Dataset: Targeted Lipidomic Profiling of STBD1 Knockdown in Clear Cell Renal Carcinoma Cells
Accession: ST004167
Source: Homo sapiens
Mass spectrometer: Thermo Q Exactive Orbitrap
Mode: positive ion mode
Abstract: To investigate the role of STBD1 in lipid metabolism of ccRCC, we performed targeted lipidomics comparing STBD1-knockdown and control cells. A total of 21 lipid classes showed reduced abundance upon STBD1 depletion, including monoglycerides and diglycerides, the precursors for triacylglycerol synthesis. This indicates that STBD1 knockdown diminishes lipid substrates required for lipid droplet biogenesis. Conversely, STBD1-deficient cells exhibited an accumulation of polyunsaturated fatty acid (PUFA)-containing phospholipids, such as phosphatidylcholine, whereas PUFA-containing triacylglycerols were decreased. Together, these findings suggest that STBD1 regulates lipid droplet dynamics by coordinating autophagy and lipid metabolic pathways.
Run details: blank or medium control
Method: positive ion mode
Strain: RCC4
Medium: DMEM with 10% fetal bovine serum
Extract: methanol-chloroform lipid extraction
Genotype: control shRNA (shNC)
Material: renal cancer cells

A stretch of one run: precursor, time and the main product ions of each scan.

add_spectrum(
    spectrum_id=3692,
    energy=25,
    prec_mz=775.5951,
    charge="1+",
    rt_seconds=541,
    msms=[
    (86.0971, 33),
    (146.9820, 100),
    (570.5479, 23),
    (592.5297, 65),
    (716.5224, 42),
    (775.5955, 46)
]
)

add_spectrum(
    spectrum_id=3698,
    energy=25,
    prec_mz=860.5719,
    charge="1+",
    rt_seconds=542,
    msms=[
    (86.0972, 33),
    (146.9820, 76),
    (184.0736, 99),
    (570.5449, 20),
    (592.5285, 55),
    (716.5221, 57),
    (775.4587, 5),
    (775.5950, 100),
    (792.4786, 6)
]
)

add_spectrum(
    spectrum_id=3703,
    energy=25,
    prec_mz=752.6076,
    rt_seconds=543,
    msms=[
    (86.0971, 4),
    (184.0735, 100)
]
)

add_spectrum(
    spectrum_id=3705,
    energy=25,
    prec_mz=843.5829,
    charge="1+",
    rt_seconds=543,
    msms=[
    (86.0971, 26),
    (146.9819, 78),
    (570.5477, 20),
    (592.5295, 62),
    (716.5222, 54),
    (775.5953, 100)
]
)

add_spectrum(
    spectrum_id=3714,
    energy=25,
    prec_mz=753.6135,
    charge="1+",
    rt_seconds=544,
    msms=[
    (184.0735, 100)
]
)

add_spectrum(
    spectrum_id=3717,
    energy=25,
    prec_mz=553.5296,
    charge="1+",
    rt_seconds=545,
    msms=[
    (205.8025, 1),
    (247.0374, 1),
    (312.1392, 1),
    (370.2381, 1),
    (437.5153, 1),
    (553.5298, 100)
]
)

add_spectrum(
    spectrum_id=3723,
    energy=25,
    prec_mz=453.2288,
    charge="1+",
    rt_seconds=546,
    msms=[
    (97.4814, 7),
    (102.1283, 100),
    (129.8210, 5),
    (161.1590, 4),
    (166.6407, 5),
    (206.1028, 4)
]
)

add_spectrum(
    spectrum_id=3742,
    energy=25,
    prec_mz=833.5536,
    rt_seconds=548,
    msms=[
    (86.0973, 33),
    (146.9820, 100),
    (184.0732, 14),
    (570.5475, 16),
    (592.5307, 41),
    (628.5367, 12),
    (649.5131, 6),
    (650.5202, 45),
    (716.5219, 36),
    (774.5117, 31),
    (775.5965, 71)
]
)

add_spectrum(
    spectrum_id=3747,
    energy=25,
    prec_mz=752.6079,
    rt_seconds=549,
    msms=[
    (184.0736, 100)
]
)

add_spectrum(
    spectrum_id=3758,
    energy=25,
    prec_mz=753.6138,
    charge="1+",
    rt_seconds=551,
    msms=[
    (86.0971, 4),
    (184.0735, 100)
]
)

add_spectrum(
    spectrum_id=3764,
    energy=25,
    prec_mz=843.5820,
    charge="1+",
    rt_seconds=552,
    msms=[
    (86.0971, 23),
    (146.9820, 68),
    (570.5475, 18),
    (592.5297, 56),
    (716.5222, 48),
    (775.5951, 100),
    (784.5275, 7)
]
)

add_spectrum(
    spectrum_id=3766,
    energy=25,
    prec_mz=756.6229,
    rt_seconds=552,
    msms=[
    (86.0971, 11),
    (146.9819, 16),
    (162.9557, 4),
    (184.0735, 100),
    (185.0771, 31),
    (186.0780, 25),
    (187.0812, 4),
    (573.4832, 6),
    (697.4699, 10)
]
)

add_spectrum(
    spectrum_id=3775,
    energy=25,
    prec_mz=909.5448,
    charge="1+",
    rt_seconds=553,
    msms=[
    (286.9904, 100),
    (305.0015, 5),
    (909.5439, 60)
]
)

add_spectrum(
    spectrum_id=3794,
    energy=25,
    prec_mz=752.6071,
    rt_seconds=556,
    msms=[
    (86.0971, 4),
    (184.0734, 100),
    (388.2926, 7),
    (389.2958, 5)
]
)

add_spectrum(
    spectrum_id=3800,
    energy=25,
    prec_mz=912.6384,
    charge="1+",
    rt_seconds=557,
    msms=[
    (86.0972, 1),
    (146.9819, 1),
    (184.0742, 3),
    (579.4578, 1),
    (776.6010, 1),
    (912.6390, 100)
]
)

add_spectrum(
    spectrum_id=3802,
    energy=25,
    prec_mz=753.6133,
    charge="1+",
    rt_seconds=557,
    msms=[
    (86.0971, 4),
    (184.0735, 100),
    (753.6113, 4)
]
)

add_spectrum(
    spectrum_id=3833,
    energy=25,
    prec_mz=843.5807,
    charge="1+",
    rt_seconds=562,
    msms=[
    (86.0972, 33),
    (146.9819, 84),
    (256.2624, 9),
    (570.5490, 21),
    (579.3997, 8),
    (592.5299, 56),
    (699.4832, 4),
    (716.5211, 47),
    (724.4889, 4),
    (758.5594, 6),
    (775.5976, 100),
    (783.5640, 9),
    (784.5320, 6),
    (819.4875, 5)
]
)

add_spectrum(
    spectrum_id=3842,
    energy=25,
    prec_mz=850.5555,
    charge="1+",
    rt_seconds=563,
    msms=[
    (86.0971, 24),
    (86.9521, 5),
    (146.9819, 78),
    (577.5197, 20),
    (599.5016, 64),
    (723.4938, 51),
    (782.5676, 100)
]
)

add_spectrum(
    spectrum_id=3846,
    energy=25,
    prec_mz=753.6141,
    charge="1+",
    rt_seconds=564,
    msms=[
    (86.0971, 4),
    (184.0735, 100)
]
)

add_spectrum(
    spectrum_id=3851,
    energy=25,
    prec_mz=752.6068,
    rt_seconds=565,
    msms=[
    (85.1018, 8),
    (86.0971, 4),
    (88.1126, 4),
    (184.0735, 100),
    (611.5410, 12)
]
)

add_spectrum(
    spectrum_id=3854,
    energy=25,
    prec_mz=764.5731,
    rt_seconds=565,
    msms=[
    (102.1282, 100),
    (184.0734, 35),
    (185.0769, 16),
    (186.0778, 17),
    (579.5342, 6)
]
)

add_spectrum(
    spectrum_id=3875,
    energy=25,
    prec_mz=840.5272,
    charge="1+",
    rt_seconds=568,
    msms=[
    (86.0972, 22),
    (86.9521, 5),
    (146.9819, 65),
    (184.0734, 6),
    (577.5185, 22),
    (599.5023, 52),
    (655.5597, 6),
    (723.4941, 46),
    (782.5674, 100)
]
)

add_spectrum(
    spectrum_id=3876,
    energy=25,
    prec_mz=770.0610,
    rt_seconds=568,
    msms=[
    (86.0971, 6),
    (146.9818, 5),
    (184.0735, 100),
    (185.0772, 5)
]
)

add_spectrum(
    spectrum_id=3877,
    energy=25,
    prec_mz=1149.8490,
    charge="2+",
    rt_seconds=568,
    msms=[
    (86.0972, 39),
    (86.9515, 6),
    (146.9820, 100),
    (198.0883, 5),
    (551.5033, 9),
    (573.4875, 16),
    (574.4893, 6),
    (577.5184, 9),
    (599.5024, 36),
    (600.5007, 17),
    (697.4720, 23),
    (698.4779, 8),
    (723.4953, 44),
    (724.4985, 16),
    (756.5503, 45),
    (757.5596, 22),
    (782.5666, 91),
    (783.5712, 38)
]
)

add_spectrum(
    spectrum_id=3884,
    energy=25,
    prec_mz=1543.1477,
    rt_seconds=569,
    msms=[
    (86.0971, 46),
    (86.9521, 6),
    (87.0637, 5),
    (146.9819, 100),
    (198.0892, 12),
    (577.5194, 20),
    (578.5229, 15),
    (599.5016, 60),
    (600.5049, 42),
    (723.4938, 49),
    (724.4972, 40),
    (782.5674, 97),
    (783.5706, 91),
    (1543.1505, 9)
]
)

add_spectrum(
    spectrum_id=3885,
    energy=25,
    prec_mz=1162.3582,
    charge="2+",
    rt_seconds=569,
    msms=[
    (86.0971, 29),
    (86.9521, 6),
    (146.9819, 72),
    (198.0893, 5),
    (577.5195, 16),
    (578.5225, 6),
    (599.5013, 52),
    (600.5048, 17),
    (723.4937, 49),
    (724.4977, 21),
    (782.5673, 100),
    (783.5708, 47),
    (784.5754, 5),
    (1543.1560, 4)
]
)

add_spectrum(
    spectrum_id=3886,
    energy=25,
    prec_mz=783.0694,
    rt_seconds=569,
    msms=[
    (86.0971, 29),
    (146.9819, 100),
    (577.5190, 16),
    (578.5226, 8),
    (599.5014, 35),
    (600.5048, 20),
    (723.4934, 21),
    (724.4966, 14)
]
)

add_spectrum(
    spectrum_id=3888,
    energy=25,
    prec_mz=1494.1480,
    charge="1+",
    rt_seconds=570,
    msms=[
    (184.0735, 100),
    (734.5693, 8),
    (760.5847, 8)
]
)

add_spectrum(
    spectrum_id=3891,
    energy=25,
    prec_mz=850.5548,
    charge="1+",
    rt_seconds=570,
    msms=[
    (86.0971, 27),
    (86.9523, 5),
    (146.9819, 80),
    (577.5195, 24),
    (599.5013, 64),
    (723.4942, 57),
    (782.5675, 100)
]
)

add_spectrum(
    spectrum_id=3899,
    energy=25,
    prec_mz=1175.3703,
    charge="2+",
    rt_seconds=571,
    msms=[
    (86.0971, 46),
    (86.9523, 5),
    (146.9820, 100),
    (198.0890, 6),
    (577.5203, 12),
    (578.5240, 7),
    (599.5025, 45),
    (600.5036, 19),
    (625.5172, 25),
    (626.5205, 12),
    (723.4932, 41),
    (724.4958, 20),
    (749.5099, 21),
    (750.5154, 11),
    (782.5668, 91),
    (783.5722, 51),
    (808.5835, 40),
    (809.5878, 21)
]
)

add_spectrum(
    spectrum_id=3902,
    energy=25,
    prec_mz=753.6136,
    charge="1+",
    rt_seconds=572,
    msms=[
    (86.0972, 4),
    (184.0736, 100)
]
)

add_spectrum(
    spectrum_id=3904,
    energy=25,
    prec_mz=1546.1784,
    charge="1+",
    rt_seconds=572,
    msms=[
    (86.0971, 6),
    (184.0735, 100),
    (760.5854, 7),
    (786.6010, 8)
]
)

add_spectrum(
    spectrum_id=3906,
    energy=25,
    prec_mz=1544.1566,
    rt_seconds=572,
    msms=[
    (86.0971, 50),
    (97.4796, 7),
    (146.9819, 100),
    (184.0737, 19),
    (198.0894, 16),
    (504.3451, 11),
    (577.5204, 14),
    (578.5235, 13),
    (599.5015, 39),
    (600.5052, 45),
    (601.5070, 20),
    (723.4939, 25),
    (724.4985, 33),
    (725.5006, 19),
    (782.5673, 52),
    (783.5707, 79),
    (784.5738, 47),
    (1544.1552, 13)
]
)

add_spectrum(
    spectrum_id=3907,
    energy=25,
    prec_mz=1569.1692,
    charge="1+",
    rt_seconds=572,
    msms=[
    (86.0971, 47),
    (146.9819, 100),
    (184.0734, 10),
    (198.0893, 12),
    (577.5201, 10),
    (599.5016, 32),
    (600.5044, 19),
    (625.5170, 27),
    (626.5214, 21),
    (723.4940, 25),
    (724.4979, 17),
    (749.5095, 21),
    (750.5138, 17),
    (782.5672, 50),
    (783.5709, 44),
    (808.5831, 38),
    (809.5866, 40),
    (1569.1650, 11)
]
)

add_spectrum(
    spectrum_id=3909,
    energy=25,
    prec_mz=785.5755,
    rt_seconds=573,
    msms=[
    (86.0971, 10),
    (146.9819, 18),
    (184.0735, 100),
    (580.5310, 4),
    (602.5110, 10),
    (726.5031, 8),
    (785.5784, 12)
]
)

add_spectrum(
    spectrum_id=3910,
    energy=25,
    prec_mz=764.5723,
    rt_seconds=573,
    msms=[
    (86.0971, 5),
    (102.1283, 100),
    (184.0735, 85),
    (185.0771, 37),
    (186.0780, 38),
    (187.0811, 10)
]
)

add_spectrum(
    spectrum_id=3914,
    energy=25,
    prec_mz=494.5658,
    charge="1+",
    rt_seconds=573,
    msms=[
    (97.4840, 1),
    (123.6445, 1),
    (494.5665, 100)
]
)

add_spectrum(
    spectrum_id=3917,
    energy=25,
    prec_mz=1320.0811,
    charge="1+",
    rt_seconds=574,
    msms=[
    (86.0971, 25),
    (86.9521, 5),
    (146.9819, 73),
    (577.5206, 21),
    (599.5013, 64),
    (723.4932, 52),
    (782.5668, 100)
]
)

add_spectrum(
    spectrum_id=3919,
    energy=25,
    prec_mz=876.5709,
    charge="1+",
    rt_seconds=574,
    msms=[
    (86.0971, 21),
    (146.9819, 62),
    (603.5356, 18),
    (625.5167, 58),
    (749.5100, 45),
    (808.5831, 100)
]
)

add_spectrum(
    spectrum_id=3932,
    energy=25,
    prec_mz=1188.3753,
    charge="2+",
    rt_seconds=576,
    msms=[
    (86.0972, 37),
    (146.9819, 100),
    (198.0893, 6),
    (577.5151, 9),
    (599.5006, 23),
    (600.5010, 8),
    (603.5356, 13),
    (604.5385, 7),
    (625.5179, 45),
    (626.5201, 18),
    (723.4965, 22),
    (724.4947, 8),
    (749.5081, 34),
    (750.5148, 19),
    (782.5674, 41),
    (783.5709, 22),
    (808.5829, 76),
    (809.5864, 38)
]
)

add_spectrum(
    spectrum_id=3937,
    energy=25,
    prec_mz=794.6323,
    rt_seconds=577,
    msms=[
    (184.0735, 100)
]
)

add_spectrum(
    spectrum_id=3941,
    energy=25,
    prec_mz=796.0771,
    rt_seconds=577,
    msms=[
    (86.0972, 10),
    (146.9819, 16),
    (184.0736, 100),
    (185.0771, 12)
]
)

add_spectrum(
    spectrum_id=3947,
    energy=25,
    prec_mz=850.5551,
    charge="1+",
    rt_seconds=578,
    msms=[
    (86.0971, 27),
    (86.9521, 6),
    (146.9819, 84),
    (184.0733, 8),
    (577.5196, 23),
    (599.5021, 63),
    (723.4939, 53),
    (782.5679, 100)
]
)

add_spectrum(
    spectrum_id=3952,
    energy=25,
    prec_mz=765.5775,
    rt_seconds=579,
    msms=[
    (102.1283, 100),
    (103.1316, 14),
    (184.0738, 5)
]
)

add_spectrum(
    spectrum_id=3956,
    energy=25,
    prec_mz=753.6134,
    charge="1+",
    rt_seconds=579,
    msms=[
    (184.0735, 100)
]
)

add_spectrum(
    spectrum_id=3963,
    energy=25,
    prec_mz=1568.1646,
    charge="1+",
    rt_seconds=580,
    msms=[
    (86.0971, 43),
    (146.9819, 100),
    (198.0895, 15),
    (577.5214, 9),
    (578.5192, 6),
    (599.5026, 27),
    (600.5032, 21),
    (603.5315, 6),
    (625.5165, 31),
    (626.5207, 23),
    (723.4944, 21),
    (724.4935, 20),
    (749.5089, 22),
    (750.5135, 20),
    (782.5684, 41),
    (783.5717, 42),
    (808.5833, 50),
    (809.5854, 41)
]
)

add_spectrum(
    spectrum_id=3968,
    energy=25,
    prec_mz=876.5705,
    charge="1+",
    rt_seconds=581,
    msms=[
    (86.0971, 25),
    (146.9819, 77),
    (603.5366, 20),
    (625.5170, 67),
    (749.5093, 53),
    (808.5832, 100)
]
)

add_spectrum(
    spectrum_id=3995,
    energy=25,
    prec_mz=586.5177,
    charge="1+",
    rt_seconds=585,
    msms=[
    (91.1828, 1),
    (97.4793, 5),
    (97.4861, 3),
    (586.5172, 100)
]
)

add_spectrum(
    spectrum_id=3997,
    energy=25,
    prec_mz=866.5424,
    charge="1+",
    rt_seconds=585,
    msms=[
    (86.0972, 24),
    (146.9821, 69),
    (162.9561, 5),
    (184.0735, 5),
    (603.5311, 13),
    (625.5180, 60),
    (681.5781, 6),
    (749.5109, 62),
    (782.5652, 4),
    (798.5373, 8),
    (808.4447, 6),
    (808.5831, 100)
]
)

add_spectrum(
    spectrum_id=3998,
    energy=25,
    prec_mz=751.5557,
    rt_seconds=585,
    msms=[
    (88.1127, 100),
    (89.1160, 11),
    (184.0730, 7),
    (360.2608, 5)
]
)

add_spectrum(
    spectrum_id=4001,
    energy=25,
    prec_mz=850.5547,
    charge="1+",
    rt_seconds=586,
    msms=[
    (86.0971, 30),
    (86.9521, 6),
    (146.9819, 69),
    (162.9561, 12),
    (184.0734, 37),
    (577.5183, 18),
    (599.5018, 60),
    (723.4937, 55),
    (782.5685, 100),
    (791.4942, 4)
]
)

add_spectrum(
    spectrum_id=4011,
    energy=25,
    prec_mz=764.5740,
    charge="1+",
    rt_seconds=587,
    msms=[
    (102.1283, 100)
]
)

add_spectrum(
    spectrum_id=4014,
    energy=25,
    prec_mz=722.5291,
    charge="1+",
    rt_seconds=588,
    msms=[
    (439.2040, 12),
    (495.2662, 91),
    (551.3291, 99),
    (607.3914, 100),
    (663.4542, 64)
]
)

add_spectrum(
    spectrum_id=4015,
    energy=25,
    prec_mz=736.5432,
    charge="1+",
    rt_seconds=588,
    msms=[
    (86.0973, 5),
    (169.7936, 5),
    (184.0734, 100),
    (185.0768, 27),
    (186.0780, 11),
    (439.2038, 10),
    (495.2660, 70),
    (551.3286, 83),
    (607.3914, 78),
    (643.2093, 9),
    (663.4548, 40),
    (736.5517, 4)
]
)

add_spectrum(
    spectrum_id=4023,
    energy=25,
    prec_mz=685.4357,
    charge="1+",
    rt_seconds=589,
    msms=[
    (685.1906, 1),
    (685.4360, 100),
    (685.6311, 1),
    (685.6812, 1)
]
)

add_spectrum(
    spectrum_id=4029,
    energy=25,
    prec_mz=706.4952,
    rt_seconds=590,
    msms=[
    (86.0970, 4),
    (184.0736, 100),
    (439.2046, 7),
    (495.2665, 83),
    (551.3292, 78),
    (607.3914, 79),
    (663.4537, 43)
]
)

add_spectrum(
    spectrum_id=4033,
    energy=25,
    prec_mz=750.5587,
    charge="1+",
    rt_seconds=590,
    msms=[
    (88.1128, 100)
]
)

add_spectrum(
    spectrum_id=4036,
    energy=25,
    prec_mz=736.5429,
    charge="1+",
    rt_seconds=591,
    msms=[
    (75.1005, 100),
    (184.0733, 12),
    (495.2637, 17),
    (496.2681, 33),
    (551.3306, 14),
    (552.3328, 38),
    (607.3896, 10),
    (608.3950, 36),
    (663.4540, 4),
    (664.4589, 31)
]
)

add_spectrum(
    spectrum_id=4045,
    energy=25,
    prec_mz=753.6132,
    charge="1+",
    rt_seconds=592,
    msms=[
    (88.1127, 21),
    (89.1160, 6),
    (184.0735, 100)
]
)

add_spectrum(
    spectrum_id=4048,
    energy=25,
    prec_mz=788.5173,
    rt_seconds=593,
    msms=[
    (86.0971, 4),
    (184.0735, 100),
    (185.0770, 24),
    (186.0779, 9),
    (441.2384, 4),
    (788.5119, 34)
]
)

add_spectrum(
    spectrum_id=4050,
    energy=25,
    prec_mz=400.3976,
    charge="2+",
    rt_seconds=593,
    msms=[
    (85.0766, 2),
    (97.4781, 1),
    (97.4849, 3),
    (123.0922, 1),
    (182.3297, 1),
    (207.1614, 1),
    (244.9327, 1),
    (278.1980, 4),
    (351.5625, 1),
    (353.9561, 1),
    (379.7180, 1),
    (400.3977, 100),
    (460.3309, 1),
    (522.5996, 4)
]
)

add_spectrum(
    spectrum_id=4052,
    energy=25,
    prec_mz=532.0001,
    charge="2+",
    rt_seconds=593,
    msms=[
    (97.4802, 13),
    (140.1435, 100),
    (141.1473, 8),
    (336.4836, 4),
    (474.9403, 5),
    (532.0005, 52),
    (783.7184, 19),
    (784.7266, 18),
    (922.8474, 24),
    (923.8579, 33),
    (924.8570, 4)
]
)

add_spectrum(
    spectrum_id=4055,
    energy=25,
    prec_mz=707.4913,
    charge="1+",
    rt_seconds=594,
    msms=[
    (92.0586, 9),
    (184.0735, 90),
    (273.1313, 12),
    (331.9203, 11),
    (439.2061, 14),
    (443.3998, 12),
    (495.2675, 88),
    (496.2690, 35),
    (551.3286, 97),
    (552.3318, 29),
    (607.3934, 100),
    (608.3935, 25),
    (663.4518, 58),
    (664.4561, 19),
    (707.4874, 14)
]
)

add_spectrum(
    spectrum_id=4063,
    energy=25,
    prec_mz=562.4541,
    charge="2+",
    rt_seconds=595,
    msms=[
    (97.4788, 10),
    (97.4856, 13),
    (116.0710, 9),
    (160.0430, 100),
    (176.0712, 13),
    (217.0644, 38),
    (220.0431, 11),
    (335.1043, 9),
    (395.4049, 28),
    (474.4245, 20),
    (474.9265, 9),
    (482.9372, 36),
    (483.4392, 18),
    (565.6406, 10),
    (715.7209, 9),
    (789.8056, 47),
    (790.8002, 14),
    (964.8672, 28)
]
)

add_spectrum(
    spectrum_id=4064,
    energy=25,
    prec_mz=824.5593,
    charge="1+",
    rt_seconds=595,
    msms=[
    (86.0971, 50),
    (162.9557, 100),
    (184.0736, 85),
    (573.4786, 6),
    (579.3850, 8),
    (765.4819, 63),
    (824.5538, 35)
]
)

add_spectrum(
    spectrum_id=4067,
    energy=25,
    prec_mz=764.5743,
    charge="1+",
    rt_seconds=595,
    msms=[
    (102.1283, 100)
]
)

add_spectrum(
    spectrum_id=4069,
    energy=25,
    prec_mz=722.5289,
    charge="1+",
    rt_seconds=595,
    msms=[
    (184.0733, 6),
    (439.2022, 11),
    (495.2665, 77),
    (551.2447, 4),
    (551.3292, 100),
    (607.3915, 89),
    (663.4544, 66)
]
)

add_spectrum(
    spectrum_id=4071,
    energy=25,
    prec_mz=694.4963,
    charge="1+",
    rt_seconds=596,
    msms=[
    (439.2042, 12),
    (495.2660, 97),
    (551.3289, 100),
    (607.3915, 97),
    (661.6796, 5),
    (663.4544, 63)
]
)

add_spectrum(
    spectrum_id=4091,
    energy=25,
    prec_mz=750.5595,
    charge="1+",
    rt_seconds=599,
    msms=[
    (88.1127, 100),
    (184.0735, 11)
]
)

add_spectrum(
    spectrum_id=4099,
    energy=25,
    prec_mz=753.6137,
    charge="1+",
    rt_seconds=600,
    msms=[
    (184.0735, 100)
]
)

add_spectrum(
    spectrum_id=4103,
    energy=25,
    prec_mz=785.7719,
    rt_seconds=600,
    msms=[
    (86.0973, 4),
    (123.0920, 14),
    (184.0735, 100),
    (221.1397, 15),
    (522.5984, 7),
    (785.7720, 96)
]
)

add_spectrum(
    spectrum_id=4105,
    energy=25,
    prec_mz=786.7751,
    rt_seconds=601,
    msms=[
    (86.0971, 4),
    (184.0734, 100),
    (786.7704, 5)
]
)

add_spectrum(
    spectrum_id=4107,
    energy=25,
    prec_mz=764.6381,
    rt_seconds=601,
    msms=[
    (102.1282, 100),
    (500.3954, 5),
    (764.6389, 13)
]
)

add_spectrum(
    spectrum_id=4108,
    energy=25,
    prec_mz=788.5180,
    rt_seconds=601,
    msms=[
    (86.0971, 4),
    (167.9798, 6),
    (184.0735, 100),
    (185.0770, 22),
    (186.0779, 8),
    (788.5128, 48)
]
)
